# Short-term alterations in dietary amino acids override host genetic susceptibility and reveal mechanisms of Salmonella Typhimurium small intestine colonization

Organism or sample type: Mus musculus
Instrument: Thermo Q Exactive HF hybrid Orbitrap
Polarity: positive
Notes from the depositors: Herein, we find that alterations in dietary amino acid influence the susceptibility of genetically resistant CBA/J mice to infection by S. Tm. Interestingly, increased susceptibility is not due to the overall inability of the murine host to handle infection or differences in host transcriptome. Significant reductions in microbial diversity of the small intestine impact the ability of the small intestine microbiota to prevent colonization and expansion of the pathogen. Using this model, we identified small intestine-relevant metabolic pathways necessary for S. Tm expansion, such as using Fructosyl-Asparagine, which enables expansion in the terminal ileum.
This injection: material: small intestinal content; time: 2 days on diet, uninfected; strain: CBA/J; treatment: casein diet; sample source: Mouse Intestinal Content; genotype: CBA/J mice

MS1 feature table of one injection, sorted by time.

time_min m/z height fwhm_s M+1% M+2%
1.32 95.086 1.4e6 10 - -
1.32 376.233 1.3e6 7 20 -
1.32 293.196 6.0e5 4 - -
1.32 647.271 5.9e5 4 37 -
1.32 213.112 5.3e5 8 - -
1.32 352.196 5.2e5 8 - -
1.32 127.075 5.0e5 6 - -
1.32 346.186 5.0e5 9 - -
1.32 125.096 4.9e5 7 - -
1.32 279.093 4.9e5 4 - -
1.32 460.292 4.8e5 7 - -
1.33 274.165 1.2e6 4 18 -
1.33 394.207 5.0e5 8 - -
1.33 434.275 5.0e5 8 - -
1.33 350.181 5.0e5 8 - -
1.33 608.352 4.9e5 4 - -
1.33 450.270 1.2e6 6 - -
1.33 246.170 5.4e5 5 - -
1.33 272.149 4.9e5 5 - -
1.33 167.107 4.7e5 9 - -
1.33 349.274 4.7e5 7 - -
1.33 239.164 4.5e5 6 - -
1.33 310.222 4.4e5 5 - -
1.34 364.233 1.3e6 8 19 -
1.34 332.207 6.3e5 8 - -
1.34 609.365 2.2e6 4 36 8
1.34 607.349 1.5e6 4 - -
1.34 211.133 9.7e5 7 - -
1.34 408.205 7.1e5 5 - -
1.34 197.117 4.3e5 9 - -
1.34 320.170 6.2e5 7 - -
1.34 214.180 4.9e5 5 - -
1.35 260.149 1.0e6 5 - -
1.35 320.207 1.0e6 7 13 -
1.35 341.196 4.7e5 8 - -
1.35 227.201 6.0e5 7 - -
1.36 210.113 4.3e5 4 - -
1.37 563.265 1.4e6 6 43 10
1.37 123.080 3.5e6 9 12 -
1.37 617.331 2.0e6 4 - -
1.37 615.315 9.4e5 4 - -
1.37 255.123 7.6e5 4 - -
1.37 155.107 5.0e5 13 - -
1.38 115.075 1.3e6 9 8 -
1.38 215.128 8.2e5 6 - -
1.38 204.123 6.2e5 5 - -
1.38 181.122 6.1e5 10 - -
1.38 125.060 4.4e5 11 - -
1.38 278.160 2.9e6 4 13 -
1.38 92.037 8.5e5 30 - -
1.38 292.175 7.7e5 6 - -
1.38 171.149 7.4e5 4 - -
1.38 360.362 5.0e5 4 - -
1.38 410.238 4.4e5 12 - -
1.39 169.086 2.2e6 7 - -
1.39 324.202 8.1e5 7 - -
1.39 618.334 7.6e5 4 - -
1.39 391.284 6.1e5 6 - -
1.39 243.123 5.0e5 5 - -
1.39 616.319 4.4e5 4 - -
1.39 180.102 2.1e6 6 12 -
1.39 340.357 1.7e6 4 23 -
1.39 249.170 7.4e5 4 - -
1.39 252.217 6.8e5 4 16 -
1.39 133.086 6.3e5 3 - -
1.39 89.060 5.3e5 4 - -
1.40 151.097 1.7e6 4 - -
1.40 484.257 1.3e6 5 25 -
1.40 201.112 4.2e5 6 - -
1.40 109.065 5.1e5 12 - -
1.40 165.091 4.8e5 13 - -
1.40 267.159 4.6e5 11 - -
1.40 245.211 4.2e5 4 - -
1.41 245.138 6.9e5 4 - -
1.41 309.206 5.3e5 16 - -
1.41 352.233 4.5e5 7 - -
1.41 336.202 2.9e6 6 16 -
1.41 212.165 6.7e5 4 21 -
1.41 285.170 4.5e5 11 - -
1.41 309.227 3.1e6 4 17 -
1.41 227.128 1.3e6 5 14 -
1.41 326.254 1.2e6 4 19 -
1.41 199.169 6.4e5 8 - -
1.41 230.175 5.2e5 4 - -
1.42 338.342 3.4e6 6 24 -
1.42 183.102 1.3e6 5 15 -
1.42 262.165 1.2e6 4 - -
1.42 346.310 1.6e6 4 26 -
1.42 348.274 7.5e5 4 - -
1.43 342.373 2.1e6 4 22 -
1.44 441.202 2.3e6 5 27 -
1.44 411.191 6.1e5 4 23 -
1.44 368.316 4.2e5 7 - -
1.44 361.314 8.4e5 4 26 -
1.45 390.337 8.0e5 6 30 -
1.45 198.149 5.8e5 4 - -
1.47 348.326 1.7e6 4 23 -
1.47 303.170 1.2e6 4 - -
1.47 295.212 7.5e5 4 16 -
1.48 432.242 5.3e5 4 34 -
1.48 359.189 1.4e6 4 22 14
1.48 399.181 7.6e5 6 - -
1.48 496.362 6.8e5 6 - -
1.48 466.353 5.6e5 5 34 -
1.48 770.418 4.3e5 3 40 -
1.48 230.248 9.8e5 3 15 -
1.48 695.307 8.7e5 4 48 12
1.48 328.321 8.1e5 3 22 -
1.49 392.210 3.7e6 5 21 -
1.49 377.199 1.0e6 4 - -
1.50 277.216 1.5e6 5 18 -
1.50 214.253 1.2e6 3 16 -
1.50 333.144 4.2e5 5 - -
1.50 217.180 4.1e5 5 - -
1.50 181.026 6.1e5 3 - -
1.51 237.170 1.9e6 3 12 -
1.51 264.054 6.3e5 3 - -
1.52 193.144 4.7e5 2 - -
1.52 200.237 4.2e5 3 - -
1.53 130.159 2.1e6 1 - -
1.53 532.330 8.8e5 4 - -
1.53 641.318 7.1e5 6 37 -
1.53 609.328 4.6e5 4 - -
1.53 415.357 4.3e5 3 - -
1.53 534.346 3.2e6 3 31 -
1.53 562.341 2.5e6 3 - -
1.53 498.379 1.9e6 4 33 -
1.53 546.309 1.3e6 7 29 -
1.53 426.321 1.3e6 3 - -
1.53 482.347 1.1e6 4 34 -
1.53 611.344 1.0e6 4 34 -
1.53 320.258 9.9e5 3 - -
1.53 579.378 9.6e5 4 - -
1.53 375.193 9.4e5 4 35 -
1.53 640.442 9.3e5 4 44 -
1.53 433.226 8.6e5 3 - -
1.53 429.373 8.0e5 4 46 -
1.53 428.210 7.9e5 3 - -
1.53 404.210 7.0e5 3 - -
1.53 451.236 6.7e5 3 - -
1.53 605.333 5.6e5 4 - -
1.53 555.346 5.6e5 3 53 -
1.53 640.405 5.1e5 3 - -
1.53 643.334 4.8e5 3 - -
1.53 357.183 4.5e5 4 - -
1.53 485.287 4.4e5 3 - -
1.54 521.343 3.5e6 4 - -
1.54 342.300 2.9e6 4 - -
1.54 386.326 1.5e6 3 25 -
1.54 165.091 1.0e6 3 - -
1.54 546.356 1.0e6 3 25 -
1.54 557.362 9.9e5 4 - -
1.54 579.391 9.9e5 3 37 -
1.54 383.330 8.7e5 3 30 -
1.54 468.368 8.2e5 3 - -
1.54 478.262 7.9e5 8 - -
1.54 300.290 7.5e5 3 - -
1.54 430.316 7.1e5 4 - -
1.54 184.073 6.9e5 3 - -
1.54 540.335 6.0e5 4 - -
1.54 470.384 5.8e5 3 - -
1.54 561.379 5.7e5 3 45 -
1.54 116.071 5.6e5 13 - -
1.54 605.405 5.4e5 3 33 -
1.54 607.349 5.3e5 3 - -
1.54 371.327 5.0e5 3 - -
1.54 562.304 4.6e5 4 - -
1.54 272.258 4.5e5 3 - -
1.54 319.165 4.2e5 4 - -
1.54 348.296 1.9e6 3 - -
1.54 484.363 1.6e6 4 29 -
1.54 436.378 1.4e6 4 38 -
1.54 642.421 1.2e6 4 54 -
1.54 170.118 6.6e5 3 - -
1.54 566.352 4.6e5 4 - -
1.54 554.315 4.4e5 5 - -
1.54 330.337 4.3e5 4 - -
1.54 559.378 4.2e5 3 - -
1.54 572.344 4.2e5 4 - -
1.54 656.437 4.1e5 3 - -
1.55 306.243 2.5e6 3 22 -
1.55 378.300 1.7e6 3 - -
1.55 510.356 1.6e6 4 25 -
1.55 353.268 1.3e6 4 26 -
1.55 377.209 1.1e6 4 - -
1.55 171.138 1.1e6 3 - -
1.55 401.341 9.4e5 4 - -
1.55 456.332 8.3e5 4 - -
1.55 385.346 7.9e5 3 - -
1.55 626.426 7.3e5 4 44 -
1.55 344.316 6.5e5 4 - -
1.55 536.305 6.5e5 4 30 -
1.55 466.247 6.3e5 4 - -
1.55 420.274 6.0e5 2 - -
1.55 462.267 5.9e5 7 - -
1.55 412.306 4.7e5 3 - -
1.55 229.155 4.2e5 3 - -
1.55 86.823 2.6e6 4 - -
1.55 482.324 2.4e6 4 30 -
1.55 565.360 2.4e6 4 - -
